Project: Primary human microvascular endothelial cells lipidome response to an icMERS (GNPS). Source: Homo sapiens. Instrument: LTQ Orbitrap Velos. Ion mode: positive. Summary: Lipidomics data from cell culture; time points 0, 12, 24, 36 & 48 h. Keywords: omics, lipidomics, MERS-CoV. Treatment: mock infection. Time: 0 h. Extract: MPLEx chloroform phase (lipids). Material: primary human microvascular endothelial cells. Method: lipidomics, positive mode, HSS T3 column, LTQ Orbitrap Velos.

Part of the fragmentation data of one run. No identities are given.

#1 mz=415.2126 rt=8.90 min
109.107, 120; 117.155, 183; 119.069, 9999; 127.007, 523; 133.049, 483; 145.090, 145; 151.018, 148; 247.098, 232; 259.087, 165; 277.122, 503; 279.126, 287; 295.095, 2101; 299.178, 175; 355.345, 127; 369.270, 132; 397.286, 592; 398.174, 160

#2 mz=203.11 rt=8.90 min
107.048, 82; 133.064, 114; 133.101, 86; 135.080, 635; 147.080, 130; 147.116, 94; 161.096, 2347; 161.132, 87; 175.075, 205; 175.111, 887; 185.132, 74; 203.106, 9999

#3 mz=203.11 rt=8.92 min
81.111, 545; 109.137, 306; 119.060, 294; 121.160, 197; 123.103, 123; 133.090, 695; 135.135, 462; 143.111, 253; 145.157, 200; 147.084, 1221; 157.078, 242; 159.104, 592; 161.100, 9999; 162.087, 219; 175.161, 5185; 185.102, 803; 186.171, 113

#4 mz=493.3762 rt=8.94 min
102.139, 8940; 123.111, 239; 209.172, 342; 253.237, 406; 307.168, 291; 317.208, 264; 325.239, 283; 339.144, 222; 374.253, 453; 375.362, 762; 377.428, 360; 380.369, 471; 381.340, 888; 391.314, 256; 392.290, 9999; 393.356, 399; 405.348, 414; 417.455, 270; 433.275, 798; 435.399, 893; 447.804, 748; 448.411, 1344; 457.401, 617; 463.298, 550; 475.307, 4970; 476.406, 2795; 484.729, 1280; 485.505, 233

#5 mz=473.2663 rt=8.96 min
233.228, 229; 253.185, 145; 281.302, 198; 283.135, 404; 353.315, 209; 357.235, 166; 361.335, 550; 371.323, 399; 372.325, 171; 386.735, 148; 387.335, 327; 397.251, 183; 399.281, 188; 408.909, 1761; 410.323, 199; 413.402, 177; 415.395, 324; 417.272, 1008; 425.405, 226; 427.325, 279; 428.228, 467; 437.354, 288; 438.307, 261; 443.104, 160; 454.421, 262; 455.388, 1413; 456.316, 723; 464.915, 9999

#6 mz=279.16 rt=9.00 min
148.994, 2003; 165.188, 129; 195.149, 199; 205.034, 9999; 209.230, 132; 219.218, 186; 221.250, 253; 223.242, 218; 233.119, 250; 237.246, 104; 243.183, 255; 261.172, 1672

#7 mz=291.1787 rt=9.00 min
121.124, 205; 123.034, 413; 135.157, 302; 141.081, 294; 149.076, 835; 151.021, 520; 165.217, 184; 167.170, 180; 169.117, 2043; 175.171, 286; 177.131, 292; 179.039, 2455; 189.183, 357; 191.160, 188; 203.189, 226; 207.214, 568; 217.195, 492; 221.109, 2413; 231.231, 320; 233.292, 565; 235.070, 9999; 245.114, 707; 249.197, 370; 255.263, 314; 259.235, 238; 263.223, 482; 273.212, 5375; 274.265, 218

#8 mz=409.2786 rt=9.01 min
113.116, 325; 137.129, 311; 183.087, 371; 211.168, 345; 221.241, 290; 243.073, 321; 255.267, 1171; 261.248, 457; 297.312, 581; 307.252, 583; 308.300, 448; 311.379, 385; 321.352, 907; 326.035, 1402; 327.225, 1608; 335.300, 898; 336.238, 1708; 351.350, 1053; 363.445, 785; 367.260, 646; 374.329, 394; 377.324, 528; 381.727, 309; 391.374, 9999; 392.339, 8959; 394.374, 3025; 400.352, 314; 409.275, 5136

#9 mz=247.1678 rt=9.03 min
97.100, 227; 107.049, 108; 125.096, 531; 135.080, 507; 147.080, 180; 149.059, 745; 149.095, 425; 159.080, 182; 161.095, 158; 163.075, 392; 163.111, 1057; 173.095, 320; 175.111, 360; 177.090, 1920; 187.111, 214; 189.127, 324; 191.106, 6274; 191.138, 112; 191.147, 121; 200.119, 128; 201.127, 671; 203.142, 264; 205.122, 160; 219.137, 293; 219.173, 149; 229.121, 124; 229.158, 1327; 247.168, 9999

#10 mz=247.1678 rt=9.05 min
125.134, 562; 135.111, 402; 149.161, 740; 151.053, 159; 173.147, 223; 175.142, 388; 177.092, 2191; 187.136, 269; 189.151, 879; 191.135, 9999; 201.123, 461; 203.231, 410; 205.191, 193; 219.163, 614; 229.163, 4775

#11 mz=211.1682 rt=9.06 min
95.049, 94; 95.085, 1000; 97.100, 417; 99.080, 109; 109.064, 338; 109.101, 1581; 111.116, 166; 113.059, 208; 113.095, 50; 123.080, 956; 123.116, 751; 127.075, 1327; 129.090, 57; 135.116, 65; 137.096, 384; 137.132, 118; 141.090, 818; 147.116, 68; 151.111, 290; 151.147, 118; 155.106, 294; 165.163, 1643; 169.121, 59; 175.147, 63; 193.121, 74; 193.158, 316; 193.177, 107; 211.168, 9999

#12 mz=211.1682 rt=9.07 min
54.938, 135; 57.047, 159; 69.061, 555; 85.121, 363; 95.116, 885; 97.109, 1078; 99.125, 116; 109.103, 2298; 111.142, 513; 113.155, 133; 123.095, 2137; 125.076, 145; 127.090, 1559; 129.126, 224; 137.028, 1008; 141.167, 1905; 143.076, 146; 149.163, 201; 151.178, 579; 153.127, 129; 155.095, 1289; 165.187, 9999; 169.188, 345; 176.182, 449; 193.179, 5253

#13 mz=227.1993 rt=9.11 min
99.099, 597; 109.145, 275; 111.133, 107; 123.150, 561; 127.130, 642; 137.172, 263; 139.083, 181; 141.144, 262; 142.969, 272; 149.178, 350; 151.165, 731; 153.134, 446; 157.165, 156; 167.185, 438; 169.083, 1711; 171.188, 394; 181.224, 826; 183.189, 158; 191.202, 9999; 192.023, 102; 195.189, 194; 199.254, 138; 209.178, 7060; 210.190, 9276

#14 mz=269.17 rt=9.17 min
109.120, 2179; 111.134, 236; 123.123, 2173; 127.134, 2462; 135.140, 815; 137.154, 1598; 141.183, 190; 149.179, 565; 151.179, 495; 163.192, 759; 167.215, 258; 175.168, 187; 177.202, 669; 181.184, 275; 185.099, 210; 191.215, 1061; 193.235, 1394; 195.149, 9999; 205.264, 323; 209.252, 392; 211.226, 328; 213.138, 892; 223.198, 994; 225.214, 620; 227.174, 417; 233.245, 6020; 237.188, 4079; 251.224, 7743

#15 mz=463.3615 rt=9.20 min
123.049, 364; 149.160, 321; 193.104, 399; 195.101, 328; 235.117, 379; 249.212, 402; 333.113, 401; 341.090, 635; 351.294, 541; 355.139, 707; 357.131, 347; 361.150, 460; 362.397, 512; 371.167, 335; 376.263, 9999; 389.378, 380; 403.260, 1250; 405.320, 2125; 407.115, 2859; 417.359, 828; 418.357, 1517; 419.517, 353; 427.315, 643; 431.259, 345; 433.275, 330; 445.301, 9032; 446.215, 7060; 454.693, 1070

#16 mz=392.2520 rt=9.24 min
207.113, 375; 208.115, 334; 224.138, 147; 225.142, 162; 281.194, 172; 308.195, 3039; 309.199, 9999; 375.246, 4816

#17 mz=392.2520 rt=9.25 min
308.222, 781; 309.246, 1198; 374.390, 3127; 375.277, 9999; 376.238, 359

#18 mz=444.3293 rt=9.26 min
121.064, 3679; 133.085, 5463; 147.080, 666; 149.096, 139; 163.111, 110; 165.090, 5224; 177.112, 1063; 191.106, 182; 209.116, 2452; 221.137, 152; 227.127, 757; 233.189, 1725; 253.143, 123; 271.153, 643; 277.215, 3191; 315.179, 9999; 321.242, 248; 427.303, 1149

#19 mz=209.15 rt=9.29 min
57.015, 268; 70.900, 193; 85.108, 251; 95.109, 293; 97.116, 193; 107.118, 238; 109.113, 2978; 113.118, 231; 121.047, 1241; 123.129, 4082; 125.108, 1102; 133.143, 123; 135.109, 867; 139.055, 2300; 147.012, 103; 149.127, 3471; 153.065, 7948; 163.131, 3078; 165.148, 4411; 167.102, 3606; 173.217, 244; 181.215, 1598; 182.221, 635; 191.148, 9999

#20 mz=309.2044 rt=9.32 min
109.149, 253; 115.089, 720; 123.142, 300; 135.070, 311; 151.190, 322; 161.110, 431; 173.104, 261; 175.175, 196; 181.223, 210; 193.225, 569; 199.106, 293; 207.117, 522; 208.101, 776; 221.088, 6860; 225.144, 631; 231.258, 266; 235.246, 272; 239.123, 242; 249.227, 415; 251.255, 399; 253.121, 9999; 263.151, 1083; 267.236, 193; 273.236, 602; 277.179, 5263; 281.270, 284; 291.214, 5000; 292.233, 445

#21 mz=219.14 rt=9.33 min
121.128, 524; 131.153, 136; 141.065, 232; 145.189, 1369; 149.119, 3803; 161.204, 1445; 161.985, 133; 163.210, 3674; 173.162, 1020; 177.143, 1793; 178.125, 140; 191.241, 2025; 201.186, 9999; 204.147, 152

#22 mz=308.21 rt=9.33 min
102.091, 576; 123.055, 134; 207.112, 9999; 224.138, 6062; 225.122, 331; 290.185, 655; 291.169, 447

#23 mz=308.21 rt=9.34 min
102.086, 187; 109.127, 118; 140.115, 103; 182.225, 109; 194.102, 146; 207.070, 9999; 208.127, 164; 224.129, 4514; 225.155, 951; 250.225, 111; 272.263, 335; 273.202, 222; 277.277, 127; 280.295, 264; 290.189, 2387; 291.213, 2241

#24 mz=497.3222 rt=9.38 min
111.059, 1041; 129.129, 2082; 297.197, 7587; 307.305, 979; 311.190, 8178; 315.352, 2110; 323.338, 940; 329.261, 2060; 365.307, 1310; 367.212, 1418; 379.288, 1003; 409.349, 1094; 410.230, 3320; 423.249, 2832; 437.339, 4433; 439.259, 4492; 441.219, 1608; 451.219, 1260; 452.343, 3098; 455.173, 984; 461.332, 1095; 462.449, 1007; 465.333, 1216; 467.290, 3857; 469.353, 965; 479.352, 9999; 480.228, 6259; 488.583, 3996

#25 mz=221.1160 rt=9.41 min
133.064, 93; 135.080, 94; 137.059, 402; 147.080, 244; 149.095, 59; 151.075, 287; 151.111, 81; 161.095, 149; 165.054, 3034; 165.091, 212; 175.111, 237; 179.106, 1869; 193.122, 912; 203.106, 218; 203.142, 225; 221.116, 9999

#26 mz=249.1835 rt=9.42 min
109.109, 501; 123.162, 236; 127.157, 322; 133.121, 106; 135.088, 1540; 137.142, 135; 147.181, 105; 149.108, 744; 151.130, 244; 161.126, 522; 163.119, 499; 165.202, 374; 167.162, 102; 175.150, 1576; 177.208, 357; 179.200, 1001; 187.201, 107; 189.203, 376; 191.199, 337; 193.120, 1456; 203.232, 512; 205.234, 269; 207.208, 312; 213.273, 119; 217.170, 180; 221.196, 292; 231.154, 9999

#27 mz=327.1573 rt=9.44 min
98.983, 131; 121.028, 319; 149.059, 3261; 177.054, 1405; 177.090, 284; 187.074, 109; 205.085, 9999; 233.035, 113; 281.116, 401; 309.147, 4079

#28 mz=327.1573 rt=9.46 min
149.105, 1846; 205.067, 9999; 251.049, 276; 267.244, 148; 271.267, 180; 281.292, 173; 291.339, 200; 309.173, 4484

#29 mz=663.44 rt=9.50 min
524.449, 214; 551.310, 495; 603.388, 6161; 607.404, 2827; 646.399, 9999

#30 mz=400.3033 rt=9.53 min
98.984, 1169; 101.095, 1395; 102.099, 729; 121.064, 489; 124.999, 570; 139.118, 325; 143.010, 2439; 165.091, 398; 199.072, 9999; 200.076, 4926; 244.105, 394; 271.152, 1424; 299.159, 1339; 300.163, 1960; 400.305, 368

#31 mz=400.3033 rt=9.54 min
199.061, 480; 200.080, 234; 299.179, 1875; 300.180, 3056; 355.286, 164; 382.439, 541; 383.242, 9999

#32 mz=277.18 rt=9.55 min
109.143, 122; 127.133, 172; 135.132, 194; 137.087, 172; 147.125, 168; 149.120, 531; 155.110, 2927; 161.143, 147; 163.134, 165; 165.039, 1016; 177.178, 165; 179.051, 189; 191.211, 170; 193.068, 1078; 201.232, 118; 203.113, 412; 207.119, 136; 215.120, 138; 217.093, 217; 219.137, 787; 221.116, 9999; 231.284, 368; 233.144, 549; 235.177, 190; 241.293, 186; 249.097, 623; 259.176, 3457; 260.200, 128

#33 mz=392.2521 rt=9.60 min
207.112, 562; 224.139, 281; 290.185, 189; 308.195, 9999; 374.242, 4062; 392.253, 2041

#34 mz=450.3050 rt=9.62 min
181.162, 177; 227.262, 105; 348.349, 162; 377.290, 155; 386.999, 135; 390.281, 168; 391.345, 271; 392.277, 9999; 393.293, 135; 394.269, 158; 405.396, 732; 408.483, 138; 414.467, 125; 415.321, 208; 431.414, 188; 432.329, 819; 433.390, 728; 441.260, 124

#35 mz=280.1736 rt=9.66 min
89.052, 506; 123.131, 948; 125.149, 231; 139.152, 265; 145.167, 687; 146.053, 768; 149.072, 443; 151.151, 883; 153.200, 264; 155.134, 255; 165.171, 481; 169.150, 401; 193.175, 331; 197.026, 440; 205.152, 768; 206.172, 499; 207.132, 1742; 209.211, 247; 211.260, 424; 221.224, 842; 223.181, 1180; 225.270, 598; 235.198, 769; 239.233, 442; 249.278, 270; 253.300, 286; 263.231, 9999; 264.171, 1269

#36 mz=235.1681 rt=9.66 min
97.101, 611; 111.116, 179; 113.059, 388; 123.043, 539; 123.080, 171; 123.116, 157; 133.101, 231; 135.080, 596; 137.059, 566; 137.096, 157; 147.080, 279; 149.059, 485; 151.075, 1520; 161.096, 591; 165.090, 2381; 175.111, 609; 177.091, 179; 177.127, 161; 179.106, 1374; 189.127, 217; 189.163, 367; 193.122, 545; 193.158, 174; 207.174, 449; 217.122, 305; 217.158, 864; 217.195, 216; 235.169, 9999

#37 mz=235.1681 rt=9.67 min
54.958, 336; 107.131, 150; 111.148, 1220; 113.098, 1968; 123.005, 935; 125.141, 319; 135.074, 2278; 137.142, 1669; 139.149, 395; 147.185, 467; 149.088, 1333; 151.065, 4531; 161.143, 1308; 165.095, 6806; 167.073, 556; 177.144, 1208; 178.177, 148; 179.153, 5458; 189.190, 1553; 191.209, 373; 193.133, 2922; 199.222, 277; 207.256, 2285; 217.158, 9999; 218.132, 107

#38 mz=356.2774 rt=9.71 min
205.237, 168; 227.121, 9999; 233.146, 333; 234.123, 379; 296.343, 107; 300.232, 460; 310.357, 108; 311.373, 264; 320.230, 637; 321.288, 222; 336.942, 143; 338.396, 1822; 339.253, 7758

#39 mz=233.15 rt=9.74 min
57.023, 160; 89.037, 142; 107.046, 1003; 109.139, 921; 111.099, 1109; 123.160, 796; 125.132, 258; 135.071, 5263; 139.024, 102; 147.142, 191; 149.097, 5224; 151.195, 361; 159.191, 417; 161.187, 612; 163.105, 7743; 165.157, 197; 167.176, 143; 173.178, 684; 175.103, 1322; 177.104, 5058; 179.142, 101; 187.084, 1413; 189.149, 649; 191.148, 2932; 205.153, 3066; 215.151, 9999; 216.023, 161

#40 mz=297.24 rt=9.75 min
84.120, 239; 99.120, 1686; 109.118, 344; 123.105, 311; 138.130, 202; 140.130, 1614; 149.103, 235; 155.166, 1079; 165.147, 437; 169.184, 118; 175.094, 1039; 183.230, 156; 195.194, 140; 197.165, 146; 209.220, 133; 223.240, 171; 224.196, 200; 233.222, 990; 237.224, 149; 239.274, 128; 241.206, 152; 243.211, 324; 251.220, 1214; 255.170, 200; 261.293, 1018; 279.225, 9999; 280.210, 418

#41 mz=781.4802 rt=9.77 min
255.151, 577; 306.344, 451; 389.315, 657; 390.238, 9999; 391.011, 355; 392.243, 1175; 394.272, 539; 395.176, 552; 405.144, 381; 541.431, 430; 573.277, 405; 692.677, 405; 696.346, 456; 707.199, 430; 717.220, 435; 721.457, 365; 723.618, 1010; 729.397, 585; 736.650, 1581; 738.582, 472; 745.387, 806; 746.573, 1363; 751.130, 1799; 752.073, 866; 752.801, 363; 763.886, 4025; 764.668, 1752; 773.297, 1395

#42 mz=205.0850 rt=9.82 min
107.139, 610; 121.114, 1107; 131.093, 260; 135.164, 2419; 147.076, 547; 149.099, 9999; 161.185, 735; 163.121, 2898; 177.117, 1095; 187.170, 2700; 201.161, 144

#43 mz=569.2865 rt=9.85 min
135.054, 3840; 149.138, 353; 159.114, 517; 173.047, 548; 191.135, 349; 265.080, 1994; 283.152, 943; 285.075, 6044; 285.700, 242; 307.250, 179; 325.137, 6059; 327.185, 3015; 352.892, 205; 397.273, 184; 457.207, 729; 475.334, 410; 486.362, 433; 497.048, 846; 497.849, 269; 509.388, 343; 511.324, 394; 533.270, 197; 539.305, 177; 551.415, 818; 552.419, 843; 557.709, 562; 560.205, 9999; 560.962, 3371

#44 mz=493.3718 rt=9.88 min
102.127, 9999; 392.253, 102

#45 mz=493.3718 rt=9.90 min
102.086, 8987; 135.043, 221; 209.159, 301; 251.150, 186; 266.336, 224; 325.300, 230; 342.154, 199; 345.310, 205; 374.253, 198; 375.250, 556; 381.312, 343; 391.018, 286; 392.236, 9999; 392.952, 355; 395.308, 192; 399.366, 188; 405.355, 332; 417.427, 327; 419.364, 300; 433.378, 638; 435.295, 1136; 447.267, 539; 448.242, 1598; 449.104, 203; 457.676, 388; 475.302, 3597; 476.349, 2845; 484.888, 672

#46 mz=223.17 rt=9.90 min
137.059, 64; 139.075, 211; 153.090, 274; 167.106, 164; 195.101, 77; 223.168, 9999

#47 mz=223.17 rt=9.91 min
99.106, 147; 111.111, 335; 113.074, 289; 123.165, 815; 125.101, 471; 127.134, 399; 135.144, 588; 137.111, 501; 139.032, 1248; 149.149, 1291; 151.182, 589; 153.071, 1397; 161.180, 261; 163.130, 839; 165.149, 1867; 166.117, 928; 167.098, 2508; 177.098, 1502; 180.180, 140; 181.219, 624; 187.242, 753; 191.210, 140; 194.184, 119; 195.160, 874; 203.199, 108; 205.186, 9999; 207.132, 297

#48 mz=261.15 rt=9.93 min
93.096, 145; 135.137, 378; 139.083, 1472; 149.144, 652; 151.169, 141; 159.126, 109; 161.149, 143; 173.134, 253; 175.144, 1238; 187.170, 349; 189.167, 265; 191.120, 1710; 201.159, 1030; 203.143, 762; 205.131, 1938; 215.180, 9999; 217.187, 665; 219.129, 1233; 225.286, 104; 233.192, 2157; 243.207, 7333

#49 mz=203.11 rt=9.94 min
81.079, 1033; 119.138, 224; 133.074, 602; 135.074, 1302; 143.023, 237; 145.129, 248; 147.128, 1003; 157.157, 131; 159.204, 217; 161.077, 9999; 162.051, 114; 175.117, 5947; 185.125, 853

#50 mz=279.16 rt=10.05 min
137.126, 105; 149.084, 2455; 151.148, 134; 195.149, 159; 205.080, 9999; 221.228, 165; 223.164, 296; 233.251, 200; 237.139, 103; 243.214, 275; 261.212, 1306

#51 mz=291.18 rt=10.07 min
109.096, 443; 123.131, 511; 133.081, 276; 149.134, 736; 151.093, 1482; 163.184, 391; 165.146, 294; 169.116, 2323; 172.997, 269; 179.039, 2673; 189.121, 276; 191.144, 228; 193.169, 329; 207.169, 757; 217.177, 320; 221.142, 3112; 229.208, 227; 231.213, 302; 233.173, 626; 235.027, 9999; 245.157, 638; 247.236, 280; 249.260, 560; 255.279, 383; 263.201, 306; 273.166, 8319; 274.245, 270; 291.182, 973
